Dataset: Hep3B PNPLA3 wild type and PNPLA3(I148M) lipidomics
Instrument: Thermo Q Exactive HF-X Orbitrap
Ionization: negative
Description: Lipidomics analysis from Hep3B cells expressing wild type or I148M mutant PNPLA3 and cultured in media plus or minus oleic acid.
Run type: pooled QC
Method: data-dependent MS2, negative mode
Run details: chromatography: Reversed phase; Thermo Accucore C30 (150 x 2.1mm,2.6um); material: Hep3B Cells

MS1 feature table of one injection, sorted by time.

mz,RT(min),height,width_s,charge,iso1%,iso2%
219.983,14.71,2.1e4,5,-,-,-
852.657,14.71,2.6e4,4,-,-,-
897.632,14.72,4.7e4,9,1,69,-
1165.765,14.72,3.3e4,6,-,-,-
863.561,14.72,2.1e4,4,-,-,-
826.640,14.72,1.3e5,6,-,-,-
262.976,14.72,2.8e4,5,-,-,-
828.648,14.73,2.3e4,3,-,-,-
259.001,14.73,1.9e4,5,-,-,-
893.610,14.73,1.9e4,2,-,-,-
1164.761,14.73,4.2e4,7,-,-,-
766.539,14.74,2.7e4,7,-,-,-
236.930,14.74,2.4e4,2,-,-,-
862.558,14.74,4.1e4,5,-,-,-
735.582,14.74,2.9e4,29,-,-,-
1265.981,14.74,2.1e4,2,-,-,-
302.831,14.74,3.9e4,1,-,-,-
790.597,14.75,2.2e4,5,-,-,-
214.611,14.75,3.9e4,5,-,-,-
892.607,14.75,3.7e4,8,-,-,-
882.623,14.75,8.1e4,13,-,-,-
770.628,14.75,4.0e4,12,-,-,-
495.478,14.75,3.4e4,3,-,-,-
1358.851,14.75,2.9e4,7,-,-,-
1310.841,14.75,2.3e4,4,-,-,-
923.646,14.75,2.1e4,1,-,-,-
962.567,14.76,1.6e4,2,-,-,-
1508.919,14.76,1.6e4,4,-,-,-
293.176,14.76,2.8e4,9,-,-,-
829.601,14.76,2.3e4,4,-,-,-
885.641,14.76,4.9e4,14,1,42,-
1424.832,14.76,2.1e4,4,-,-,-
339.200,14.76,1.9e4,21,-,-,-
864.572,14.76,1.8e4,2,-,-,-
214.604,14.77,1.6e4,1,-,-,-
1397.852,14.77,3.2e4,4,1,72,-
302.827,14.77,2.8e4,4,-,-,-
854.593,14.77,2.0e4,3,-,-,-
341.004,14.77,1.9e4,1,-,-,-
207.088,14.77,1.5e4,6,-,-,-
